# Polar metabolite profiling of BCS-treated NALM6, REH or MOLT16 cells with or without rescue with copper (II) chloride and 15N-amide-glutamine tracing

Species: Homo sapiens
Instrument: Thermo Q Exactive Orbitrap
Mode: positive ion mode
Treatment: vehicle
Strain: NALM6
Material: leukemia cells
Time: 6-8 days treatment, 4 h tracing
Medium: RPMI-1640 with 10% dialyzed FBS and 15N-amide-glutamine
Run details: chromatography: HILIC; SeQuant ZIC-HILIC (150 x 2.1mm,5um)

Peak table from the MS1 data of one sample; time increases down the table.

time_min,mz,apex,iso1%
9.47,231.061,2.8e5,-
9.47,322.075,2.8e5,-
9.47,172.061,2.4e5,-
9.47,693.131,2.4e5,-
9.47,219.097,2.3e5,-
9.47,221.077,2.3e5,-
9.47,391.097,2.3e5,-
9.47,329.060,2.2e5,-
9.47,142.050,2.2e5,-
9.47,220.081,2.1e5,-
9.47,567.050,2.1e5,-
9.47,213.048,2.1e5,-
9.47,321.091,1.9e5,-
9.47,281.060,1.9e5,-
9.47,264.070,1.9e5,-
9.47,324.091,1.8e5,-
9.47,190.035,1.8e5,-
9.47,133.069,1.7e5,-
9.47,391.017,1.6e5,-
9.47,345.041,1.6e5,-
9.47,159.029,1.5e5,-
9.47,376.066,1.5e5,-
9.47,742.089,1.5e5,-
9.47,285.068,1.5e5,-
9.47,196.082,1.4e5,-
9.47,176.056,1.3e5,-
9.47,459.071,1.3e5,-
9.47,260.075,1.3e5,-
9.47,339.102,1.3e5,-
9.47,101.060,1.2e5,-
9.47,128.071,1.2e5,-
9.47,158.045,1.2e5,-
9.47,127.039,1.1e5,-
9.47,375.090,1.1e5,-
9.47,238.092,1.1e5,-
9.47,239.066,1.1e5,-
9.47,214.071,1.1e5,-
9.47,415.083,1.1e5,-
9.47,433.094,9.6e4,-
9.47,296.096,9.3e4,-
9.47,75.055,9.3e4,-
9.47,395.080,9.2e4,-
9.47,261.059,9.1e4,-
9.47,229.081,9.1e4,-
9.47,252.071,8.5e4,-
9.47,276.194,8.4e4,-
9.47,304.112,8.2e4,-
9.47,93.021,7.5e4,-
9.47,118.050,6.9e4,-
9.50,148.053,5.4e5,-
9.50,155.043,3.8e5,-
9.50,148.052,1.9e5,-
9.50,202.071,7.4e4,-
9.55,148.049,2.1e5,-
9.55,338.118,1.8e5,-
9.55,252.107,1.4e5,-
9.57,184.059,4.3e5,-
9.57,71.072,1.5e5,-
9.60,123.040,1.7e5,-
9.60,551.159,1.3e5,-
9.60,349.031,1.2e5,-
9.62,110.057,4.3e5,-
9.62,198.052,1.7e5,-
9.62,200.184,1.4e5,-
9.65,118.061,6.2e5,-
9.65,368.089,3.3e5,-
9.65,85.028,3.2e5,-
9.65,238.045,2.3e5,-
9.65,243.005,1.8e5,-
9.65,353.106,1.5e5,-
9.65,133.101,1.0e5,-
9.65,75.031,7.5e4,-
9.67,399.127,6.5e5,-
9.67,86.096,6.2e5,-
9.67,136.064,5.4e5,-
9.67,130.046,4.8e5,-
9.67,516.152,4.2e5,-
9.67,166.026,3.5e5,-
9.67,80.973,3.3e5,-
9.67,421.109,3.0e5,-
9.67,71.073,2.5e5,-
9.67,395.159,2.0e5,-
9.67,446.067,1.7e5,-
9.67,263.048,1.6e5,-
9.67,331.125,1.6e5,-
9.67,787.120,1.5e5,-
9.67,317.081,1.5e5,-
9.67,405.093,1.4e5,-
9.67,103.052,1.1e5,-
9.67,353.094,1.1e5,-
9.67,573.138,1.0e5,-
9.69,222.029,5.4e5,-
9.69,113.107,1.9e5,-
9.69,298.095,1.9e5,-
9.69,85.041,1.8e5,-
9.69,96.044,1.7e5,-
9.72,538.135,3.4e5,-
9.72,184.098,3.1e5,-
9.72,126.055,2.1e5,-
9.72,164.067,1.3e5,-
9.74,154.990,3.1e5,-
9.74,90.091,2.5e5,-
9.77,124.082,5.7e5,-
9.79,300.090,1.2e5,-
9.79,228.232,1.0e5,-
9.79,152.034,7.1e4,-
9.82,689.133,6.8e5,36
9.82,220.081,5.2e5,-
9.82,710.113,4.9e5,-
9.82,345.104,2.8e5,-
9.82,252.087,1.9e5,-
9.82,658.159,1.7e5,-
9.82,350.070,1.1e5,-
9.82,113.964,1.1e5,-
9.82,228.990,1.0e5,-
9.82,140.071,7.3e4,-
9.84,124.093,4.9e5,-
9.84,179.112,2.2e5,-
9.84,125.093,2.0e5,-
9.84,124.094,1.9e5,-
9.84,124.124,1.6e5,-
9.84,121.064,1.6e5,-
9.84,120.044,1.5e5,-
9.84,139.098,1.1e5,-
9.84,167.112,9.0e4,-
9.84,243.135,8.4e4,-
9.84,164.093,6.5e4,-
9.87,139.055,4.8e5,-
9.87,478.099,2.9e5,-
9.87,497.077,1.6e5,-
9.87,96.068,1.6e5,-
9.87,196.017,1.3e5,-
9.87,494.093,1.1e5,-
9.87,137.071,8.6e4,-
9.89,116.034,4.0e5,-
9.89,74.024,1.9e5,-
9.89,144.138,7.5e4,-
9.89,164.085,7.4e4,-
9.89,307.266,7.1e4,-
9.92,306.074,6.8e5,-
9.92,376.025,4.2e5,-
9.92,118.079,3.7e5,-
9.92,437.091,3.4e5,-
9.92,155.093,3.1e5,-
9.92,138.066,2.9e5,-
9.92,96.056,2.1e5,-
9.92,140.011,1.8e5,-
9.92,340.026,1.8e5,-
9.92,399.249,1.8e5,-
9.92,444.378,1.7e5,-
9.92,71.060,1.7e5,-
9.92,584.144,1.7e5,-
9.92,433.329,1.6e5,-
9.92,122.071,1.6e5,-
9.92,163.112,1.6e5,-
9.92,322.088,1.6e5,-
9.92,272.998,1.6e5,-
9.92,543.027,1.6e5,-
9.92,165.114,1.4e5,-
9.92,128.143,1.3e5,-
9.92,457.303,1.3e5,-
9.92,189.196,1.3e5,-
9.92,82.048,1.2e5,-
9.92,563.120,1.2e5,-
9.92,136.087,1.2e5,-
9.92,120.102,1.1e5,-
9.92,204.044,1.1e5,-
9.92,530.055,1.1e5,-
9.92,414.005,9.6e4,-
9.92,336.139,9.5e4,-
9.92,115.050,9.1e4,-
9.92,570.128,8.9e4,-
9.92,126.266,8.7e4,-
9.92,146.165,7.0e4,-
9.92,256.263,6.2e4,-
9.94,140.082,6.7e5,-
9.94,85.040,6.1e5,-
9.94,202.109,5.8e5,13
9.94,112.051,5.2e5,-
9.94,161.082,5.1e5,-
9.94,125.082,4.6e5,-
9.94,119.086,4.5e5,-
9.94,114.066,4.3e5,-
9.94,99.068,3.5e5,-
9.94,72.068,2.6e5,-
9.94,219.135,2.6e5,-
9.94,123.079,2.5e5,-
9.94,97.063,2.4e5,-
9.94,110.071,2.1e5,-
9.94,454.118,1.9e5,-
9.94,220.119,1.8e5,-
9.94,100.039,1.5e5,-
9.94,126.066,1.5e5,-
9.94,142.050,1.3e5,-
9.94,107.060,1.2e5,-
9.94,84.056,1.1e5,-
9.94,95.060,1.0e5,-
9.94,168.012,9.8e4,-
9.94,87.055,9.5e4,-
9.94,127.050,9.5e4,-
9.94,237.163,9.0e4,-
9.94,97.040,9.0e4,-
9.94,175.090,8.6e4,-
9.94,163.076,7.6e4,-
9.94,199.984,7.0e4,-
9.94,147.092,6.8e4,-
9.94,117.066,6.5e4,-
9.96,85.076,4.2e5,-
9.96,101.071,3.7e5,-
9.96,104.107,3.2e5,-
9.96,139.050,1.3e5,-
9.96,97.076,1.1e5,-
9.96,205.086,7.3e4,-
9.96,193.122,6.9e4,-
9.96,256.175,6.6e4,-
9.99,173.021,6.7e5,-
9.99,93.021,9.9e4,-
10.01,459.071,3.4e5,-
10.01,261.071,2.0e5,-
10.01,398.080,1.7e5,-
10.01,195.003,9.9e4,-
10.01,270.044,7.1e4,-
10.04,321.044,1.7e5,-
10.04,277.054,9.9e4,-
10.06,280.101,2.1e5,-
10.06,102.128,2.0e5,-
10.06,148.066,1.9e5,-
10.06,148.054,1.8e5,-
10.06,148.056,1.7e5,-
10.06,602.156,1.5e5,-
10.06,115.123,1.2e5,-
10.06,238.092,1.1e5,-
10.06,187.024,9.9e4,-
10.06,143.154,7.2e4,-
10.06,170.118,6.8e4,-
10.06,301.051,6.2e4,-
10.11,131.118,5.5e5,-
10.11,184.085,1.6e5,-
10.11,321.052,1.5e5,-
10.16,212.043,2.1e5,-
10.16,267.005,9.7e4,-
10.19,316.054,3.5e5,12
10.19,284.069,2.6e5,-
10.19,626.109,1.7e5,-
10.19,627.106,1.5e5,-
10.19,246.116,1.3e5,-
10.19,406.004,1.2e5,-
10.19,198.186,1.1e5,-
10.21,167.068,2.5e5,-
10.21,72.044,1.6e5,-
10.21,625.111,1.3e5,-
10.21,384.092,1.2e5,-
10.21,260.052,1.1e5,-
10.21,429.037,8.2e4,-
10.21,423.032,7.8e4,-
10.21,616.148,6.9e4,-
10.24,166.077,3.2e5,-
10.24,88.039,2.6e5,-
10.24,148.053,1.8e5,-
10.24,166.082,1.0e5,-
10.26,205.083,6.0e5,-
10.29,184.082,6.8e5,-
10.29,249.107,4.8e5,-
10.29,139.052,4.4e5,-
10.29,128.034,4.3e5,-
10.29,324.091,4.1e5,-
10.29,276.070,3.8e5,-
10.29,247.092,3.8e5,-
10.29,631.065,3.7e5,61
10.29,251.087,3.6e5,-
10.29,187.073,3.6e5,-
10.29,136.062,3.6e5,-
10.29,185.092,3.2e5,-
10.29,365.081,2.9e5,-
10.29,310.112,2.9e5,-
10.29,630.067,2.7e5,-
10.29,221.077,2.5e5,-
10.29,185.056,2.4e5,-
10.29,427.086,2.3e5,-
10.29,277.115,2.3e5,-
10.29,289.054,2.3e5,-
10.29,215.066,1.9e5,-
10.29,320.107,1.9e5,-
10.29,232.042,1.8e5,-
10.29,352.099,1.8e5,-
10.29,126.022,1.8e5,-
10.29,245.076,1.6e5,-
10.29,292.101,1.6e5,-
10.29,351.101,1.6e5,-
10.29,145.063,1.5e5,-
10.29,259.092,1.5e5,-
10.29,265.102,1.4e5,-
10.29,196.060,1.3e5,-
10.29,617.145,1.3e5,-
10.29,153.066,1.3e5,-
10.29,305.097,1.3e5,-
10.29,190.071,1.3e5,-
10.29,262.091,1.3e5,-
10.29,329.060,1.3e5,-
10.29,189.087,1.3e5,-
10.29,405.008,1.2e5,-
10.29,268.102,1.2e5,-
10.29,167.045,1.2e5,-
10.29,155.045,1.1e5,-
10.29,218.066,1.1e5,-
10.29,134.118,1.1e5,-
10.29,263.075,1.1e5,-
10.29,173.056,1.1e5,-
10.29,287.086,1.1e5,-
10.29,202.071,1.0e5,-
10.29,172.061,1.0e5,-
10.29,256.093,1.0e5,-
10.29,653.048,1.0e5,-
10.29,412.088,1.0e5,-
10.29,246.060,9.8e4,-
10.29,184.056,9.4e4,-
10.29,245.065,8.1e4,-
10.29,366.101,8.0e4,-
10.29,307.065,8.0e4,-
10.29,335.057,7.6e4,-
10.29,235.056,7.4e4,-
10.29,276.118,7.4e4,-
10.29,249.071,7.2e4,-
10.29,127.039,7.2e4,-
10.29,187.080,7.1e4,-
10.29,189.051,7.0e4,-
10.29,436.107,7.0e4,-
10.29,415.028,6.4e4,-
10.29,200.056,6.2e4,-
10.29,228.050,6.1e4,-
10.29,152.071,6.0e4,-
10.31,230.065,6.8e5,11
10.31,156.029,4.6e5,-
10.31,146.045,4.2e5,-
10.31,410.072,3.8e5,-
10.31,294.081,3.7e5,-
10.31,157.013,3.3e5,-
10.31,255.064,3.2e5,-
10.31,190.035,3.2e5,-
10.31,433.038,3.0e5,-
10.31,215.016,2.9e5,-
10.31,118.079,2.7e5,-
10.31,239.066,2.5e5,-
10.31,129.018,2.3e5,-
10.31,266.086,2.1e5,-
10.31,360.112,2.0e5,-
10.31,365.067,2.0e5,-
10.31,757.082,1.9e5,-
10.31,175.024,1.9e5,-
10.31,147.029,1.8e5,-
10.31,168.066,1.6e5,-
10.31,365.117,1.6e5,-
10.31,242.065,1.5e5,-
10.31,334.075,1.5e5,-
10.31,318.080,1.4e5,-
10.31,760.577,1.4e5,-
10.31,358.096,1.3e5,-
10.31,352.086,1.3e5,-
10.31,113.023,1.2e5,-
10.31,450.017,1.2e5,-
10.31,444.043,1.1e5,-
10.31,467.008,1.1e5,-
10.31,254.086,1.0e5,-
10.31,162.040,1.0e5,-
10.31,272.076,1.0e5,-
10.31,205.090,9.5e4,-
10.31,289.065,8.8e4,-
10.31,274.091,8.3e4,-
10.31,396.112,8.0e4,-
10.31,309.091,8.0e4,-
10.31,188.056,7.9e4,-
10.31,326.052,7.8e4,-
10.31,274.055,7.6e4,-
10.31,377.165,7.5e4,-
10.31,305.049,7.2e4,-
10.31,275.075,7.0e4,-
10.31,215.055,6.7e4,-
10.31,356.128,6.3e4,-
10.31,120.102,6.3e4,-
10.31,378.101,6.3e4,-
10.31,123.100,6.1e4,-
10.34,335.096,1.1e5,-
10.36,216.050,1.4e5,-
10.36,425.053,1.2e5,-
10.36,126.019,8.8e4,-
10.38,228.071,6.0e5,-
10.41,332.060,1.5e5,-
10.41,432.042,7.5e4,-
10.43,407.041,6.8e5,14
10.43,106.050,6.6e5,-
10.43,104.071,6.2e5,-
10.43,384.075,6.2e5,-
10.43,275.086,6.0e5,14
10.43,90.055,5.4e5,-
10.43,149.058,5.3e5,-
10.43,203.067,5.0e5,-
10.43,251.087,5.0e5,-
10.43,340.085,4.4e5,-
10.43,112.087,4.1e5,-
10.43,206.066,4.1e5,-
